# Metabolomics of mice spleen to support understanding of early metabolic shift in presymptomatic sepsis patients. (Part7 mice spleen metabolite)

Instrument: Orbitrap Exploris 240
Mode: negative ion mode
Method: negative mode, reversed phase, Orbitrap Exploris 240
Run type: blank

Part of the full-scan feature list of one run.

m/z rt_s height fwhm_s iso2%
180.879 422 3.2e4 20 -
105.017 422 2.7e4 31 -
679.705 422 2.6e4 27 -
134.914 422 2.6e4 64 -
175.910 422 2.4e4 53 -
598.779 422 2.2e4 7 -
324.007 423 5.8e4 3 -
174.865 423 4.1e4 125 -
199.805 423 2.7e4 9 -
573.789 424 2.9e4 3 -
191.843 424 2.9e4 10 -
182.989 424 8.0e4 9 -
172.894 424 2.5e4 45 -
285.080 425 6.7e4 3 -
394.817 425 4.0e4 27 -
173.876 425 2.2e4 8 -
237.855 426 2.9e4 3 -
484.834 426 2.6e4 21 -
458.862 426 2.3e4 12 -
157.863 426 2.3e4 16 -
158.908 426 8.3e4 86 -
186.904 426 8.0e4 14 -
230.986 426 6.9e4 3 -
172.909 426 2.6e4 20 -
285.853 426 2.3e4 11 -
227.092 427 7.7e4 3 -
226.892 427 7.3e4 17 -
114.918 427 4.8e4 17 -
209.923 427 3.5e4 22 -
519.778 427 3.1e4 11 -
146.935 427 3.0e4 16 -
266.896 427 2.6e4 20 -
349.904 427 2.6e4 8 -
88.933 427 2.6e4 11 -
606.735 427 2.5e4 27 -
237.873 427 2.4e4 13 -
247.902 427 2.4e4 41 -
604.793 427 2.4e4 15 -
324.881 427 2.3e4 14 -
186.853 427 2.2e4 5 -
238.937 428 4.0e4 74 -
269.877 428 3.0e4 13 -
165.933 428 2.6e4 12 -
133.907 428 8.3e4 18 -
220.896 428 5.8e4 30 -
214.926 428 3.1e4 42 -
212.921 428 3.0e4 6 -
261.901 428 2.4e4 11 -
477.778 428 2.3e4 5 -
472.761 428 2.2e4 13 -
195.874 429 9.2e4 33 -
102.933 429 4.7e4 7 -
170.910 429 4.4e4 37 -
136.984 429 3.2e4 56 -
159.893 429 3.1e4 29 -
261.864 429 3.1e4 42 -
287.897 429 2.4e4 5 -
222.985 429 2.4e4 13 -
173.910 430 4.0e4 32 -
250.884 430 5.3e4 32 -
688.752 430 3.7e4 17 -
213.015 430 3.7e4 6 -
205.014 430 3.6e4 25 -
216.883 430 3.4e4 21 -
288.937 430 2.3e4 15 -
320.834 430 2.3e4 9 -
481.793 430 2.3e4 22 -
176.909 431 4.9e4 15 -
131.951 431 3.9e4 28 -
204.018 431 3.1e4 11 -
121.905 432 6.7e4 4 -
226.900 432 4.8e4 11 -
83.931 432 3.2e4 7 -
430.020 432 2.9e4 6 -
195.103 432 2.7e4 3 -
183.856 432 2.4e4 7 -
289.934 432 8.7e4 65 -
102.933 432 4.5e4 7 -
297.926 432 2.6e4 17 -
146.935 432 2.4e4 17 -
496.790 432 2.3e4 12 -
690.694 433 2.8e4 34 -
365.885 433 2.2e4 5 -
522.775 433 2.2e4 9 -
152.978 434 4.9e4 35 -
524.775 434 3.9e4 52 -
403.849 434 2.4e4 8 -
657.749 434 2.3e4 6 -
260.917 434 2.8e4 20 -
178.911 434 2.8e4 19 -
328.948 434 2.6e4 3 -
174.952 434 2.4e4 21 -
175.960 434 2.3e4 5 -
230.986 435 4.8e4 7 -
167.108 435 4.2e4 5 -
131.071 435 2.4e4 30 -
289.906 436 9.6e4 3 -
281.010 436 7.2e4 3 -
249.032 436 7.1e4 3 -
291.903 436 7.0e4 3 -
